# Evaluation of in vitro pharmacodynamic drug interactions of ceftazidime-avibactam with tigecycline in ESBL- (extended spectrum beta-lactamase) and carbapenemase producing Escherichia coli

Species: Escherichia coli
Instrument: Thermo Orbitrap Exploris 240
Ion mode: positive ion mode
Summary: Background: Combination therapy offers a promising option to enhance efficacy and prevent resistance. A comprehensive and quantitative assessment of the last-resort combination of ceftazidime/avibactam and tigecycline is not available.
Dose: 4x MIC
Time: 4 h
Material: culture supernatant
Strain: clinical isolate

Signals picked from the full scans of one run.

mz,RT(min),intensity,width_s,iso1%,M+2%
255.1582,5.13,2.4e5,6,-,-
98.0599,5.13,1.9e5,9,-,-
88.1119,5.13,1.3e5,184,-,-
302.2071,5.13,5.1e4,30,-,-
276.1423,5.13,3.9e4,12,-,-
63.5406,5.13,3.7e4,5,-,-
186.1235,5.13,3.6e4,13,-,-
255.1337,5.13,3.3e4,53,-,-
69.0446,5.13,2.9e4,11,-,-
147.0763,5.14,5.1e4,76,-,-
271.2014,5.14,4.4e4,43,-,-
154.0974,5.14,4.1e4,25,-,-
166.0905,5.14,3.2e4,11,-,-
341.2068,5.14,3.2e4,28,-,-
76.0755,5.14,3.0e4,14,-,-
74.0599,5.16,8.9e5,25,-,-
122.0785,5.16,8.8e4,7,-,-
160.1079,5.16,3.1e4,5,-,-
582.5925,5.16,3.0e4,9,-,-
100.0756,5.17,5.3e5,12,-,-
203.1025,5.17,3.5e4,29,-,-
196.1160,5.17,3.3e4,30,-,-
182.1175,5.17,3.2e4,12,-,-
263.1426,5.17,3.2e4,6,-,-
173.0741,5.17,3.0e4,6,-,-
258.1891,5.19,4.4e4,98,-,-
141.0657,5.19,3.4e4,19,-,-
103.0582,5.19,2.9e4,29,-,-
556.4414,5.21,3.3e4,50,-,-
160.0967,5.21,3.1e4,9,-,-
260.1426,5.24,2.8e5,6,20,-
240.1454,5.25,1.0e5,6,-,-
253.1544,5.25,4.1e4,56,-,-
75.0633,5.25,3.6e4,36,-,-
342.1476,5.25,3.1e4,60,-,-
266.1575,5.25,3.0e4,27,-,-
220.1331,5.25,2.8e4,35,-,-
320.1637,5.27,2.7e5,6,14,-
117.1021,5.27,7.5e4,21,-,-
209.1031,5.27,6.1e4,12,-,-
283.1751,5.27,4.0e4,24,-,-
143.0894,5.27,3.4e4,11,-,-
582.5754,5.27,3.1e4,22,-,-
238.1548,5.27,3.0e4,11,-,-
559.5166,5.27,3.0e4,15,-,-
243.2793,5.28,6.8e4,77,-,-
122.0992,5.28,4.0e4,105,-,-
388.2540,5.28,2.9e4,7,-,-
102.0912,5.28,2.9e4,41,-,-
130.0497,5.30,7.9e5,7,-,-
240.1704,5.30,3.5e4,14,-,-
129.0738,5.30,3.0e4,25,-,-
481.2653,5.31,3.8e4,6,-,-
96.0443,5.31,3.6e4,21,-,-
581.5721,5.33,6.2e4,62,-,-
292.1733,5.33,4.5e4,30,-,-
122.0630,5.33,3.8e4,25,-,-
159.1239,5.33,3.1e4,6,-,-
106.0497,5.34,2.6e5,16,-,-
123.0872,5.34,3.3e4,29,-,-
265.1117,5.34,3.1e4,6,-,-
218.1500,5.34,2.9e4,6,-,-
360.2128,5.36,7.0e4,7,-,-
233.0953,5.36,3.9e4,27,-,-
408.3681,5.36,3.2e4,18,-,-
122.0707,5.36,3.1e4,7,-,-
117.0740,5.37,7.1e5,5,-,-
707.4900,5.37,1.0e5,21,-,-
708.5109,5.37,4.7e4,43,-,-
293.1129,5.39,5.1e4,8,-,-
234.1528,5.40,3.1e4,31,-,-
69.0446,5.40,2.9e4,5,-,-
112.1120,5.42,3.5e4,50,-,-
98.0599,5.44,1.9e5,37,-,-
148.0774,5.44,7.2e4,11,-,-
123.1029,5.44,4.9e4,59,-,-
117.0766,5.44,4.2e4,13,-,-
600.4676,5.44,3.8e4,8,-,-
201.0869,5.44,3.0e4,35,-,-
139.1228,5.44,2.9e4,38,-,-
106.0497,5.45,2.4e5,6,-,-
116.0880,5.45,5.0e4,16,-,-
76.0941,5.45,3.7e4,27,-,-
271.1288,5.45,3.4e4,13,-,-
104.0705,5.47,1.1e6,25,-,-
178.0861,5.47,7.9e4,7,-,-
452.3942,5.47,4.1e4,44,-,-
284.1966,5.47,3.4e4,30,-,-
411.2601,5.48,1.3e5,8,33,-
311.1023,5.48,9.6e4,8,-,-
433.2419,5.48,3.2e4,6,-,-
216.1058,5.48,3.1e4,25,-,-
190.0507,5.48,2.9e4,8,-,-
133.1051,5.50,1.2e6,6,6,-
318.2021,5.50,1.2e6,7,15,-
130.0497,5.50,7.2e5,14,-,-
69.0698,5.50,3.4e5,6,7,-
139.1189,5.50,3.0e5,7,-,-
340.1839,5.50,1.8e5,6,-,-
92.1101,5.50,1.7e5,6,-,-
356.1579,5.50,1.5e5,6,28,-
374.2283,5.50,1.2e5,7,26,-
415.2549,5.50,9.1e4,16,26,-
299.2326,5.50,5.8e4,19,-,-
339.0852,5.50,4.9e4,5,-,-
241.1182,5.50,4.1e4,19,-,-
87.0932,5.50,3.8e4,14,-,-
152.0705,5.50,3.8e4,91,-,-
86.0854,5.50,3.6e4,7,-,-
94.0650,5.50,3.2e4,37,-,-
142.0973,5.50,2.8e4,7,-,-
84.0806,5.51,2.5e5,7,-,-
106.0497,5.51,2.5e5,6,-,-
159.1127,5.51,2.2e5,13,-,-
479.2973,5.51,1.2e5,6,-,-
794.5473,5.51,5.5e4,6,65,-
206.0246,5.51,4.6e4,19,-,-
323.1110,5.51,4.5e4,4,-,-
273.1268,5.51,3.9e4,25,-,-
283.1649,5.51,3.3e4,16,-,-
680.4791,5.51,3.0e4,40,-,-
187.1076,5.53,2.4e5,12,-,-
262.1266,5.53,4.1e4,51,-,-
226.1801,5.53,3.6e4,15,-,-
266.1052,5.53,3.4e4,31,-,-
145.0687,5.53,2.8e4,13,-,-
209.1032,5.54,3.2e5,5,-,-
116.0817,5.54,1.5e5,5,-,-
378.2019,5.54,3.2e4,6,-,-
332.2177,5.54,3.1e4,11,-,-
180.0767,5.54,2.9e4,13,-,-
122.0781,5.56,1.0e5,19,-,-
129.0738,5.56,2.9e4,13,-,-
148.0774,5.57,6.9e4,33,-,-
556.4409,5.57,3.7e4,14,-,-
253.1182,5.57,2.9e4,10,-,-
196.1160,5.57,2.8e4,6,-,-
209.1283,5.59,2.8e5,6,12,-
344.2277,5.59,3.1e4,24,-,-
570.4566,5.59,2.8e4,8,-,-
312.1915,5.60,2.0e5,17,17,-
212.1393,5.60,6.6e4,17,-,-
227.1520,5.60,5.9e4,5,-,-
225.1267,5.60,4.1e4,44,-,-
173.0742,5.60,3.2e4,32,-,-
582.5759,5.60,3.1e4,17,-,-
164.0705,5.62,2.2e5,6,-,-
708.4930,5.62,5.9e4,11,-,-
166.0815,5.62,3.8e4,10,-,-
370.2696,5.62,3.5e4,18,-,-
259.1227,5.62,3.5e4,35,-,-
96.0443,5.62,3.1e4,32,-,-
106.0497,5.64,2.5e5,15,-,-
444.2126,5.67,6.3e4,7,-,-
200.1643,5.67,3.3e4,12,-,-
124.0391,5.68,3.1e4,26,-,-
252.1471,5.68,3.1e4,44,-,-
196.1160,5.70,3.6e4,23,-,-
142.0973,5.70,3.0e4,30,-,-
168.0918,5.70,3.0e4,15,-,-
295.1649,5.71,1.0e6,7,17,-
186.9808,5.71,7.7e4,115,-,-
255.1581,5.71,4.8e4,5,-,-
249.1266,5.73,5.0e5,7,13,-
76.0392,5.73,3.7e5,7,-,-
360.2128,5.73,4.6e4,12,-,-
156.1130,5.73,4.4e4,6,-,-
610.6064,5.73,2.9e4,6,-,-
168.0766,5.74,3.7e4,34,-,-
342.1480,5.74,3.0e4,17,-,-
238.1549,5.76,3.7e4,26,-,-
130.0497,5.78,5.9e5,8,-,-
350.1742,5.78,5.3e4,15,-,-
140.0703,5.78,3.9e4,10,-,-
288.1916,5.78,3.2e4,7,-,-
236.1392,5.78,2.9e4,10,-,-
152.1181,5.78,2.8e4,13,-,-
118.0825,5.79,8.4e4,4,-,-
116.0881,5.79,5.4e4,17,-,-
424.3630,5.79,3.9e4,102,-,-
556.4410,5.79,3.7e4,13,-,-
145.0687,5.79,3.2e4,20,-,-
156.0420,5.81,2.8e5,6,-,-
479.3318,5.81,3.0e4,7,-,-
279.0930,5.81,2.9e4,20,-,-
103.1309,5.81,2.9e4,29,-,-
119.0894,5.82,9.4e5,6,8,-
140.0680,5.82,8.2e4,6,-,-
283.1749,5.82,3.5e4,79,-,-
195.0875,5.82,3.3e4,20,-,-
394.3524,5.82,3.3e4,46,-,-
76.0392,5.84,3.6e5,10,-,-
240.1421,5.84,3.8e4,39,-,-
262.1265,5.84,3.0e4,17,-,-
188.0704,5.85,3.6e5,5,13,-
205.0970,5.85,1.9e5,8,-,-
118.0684,5.85,5.2e4,14,-,-
75.0632,5.87,3.7e4,30,-,-
130.0497,5.90,6.1e5,5,-,-
106.0497,5.90,2.4e5,7,-,-
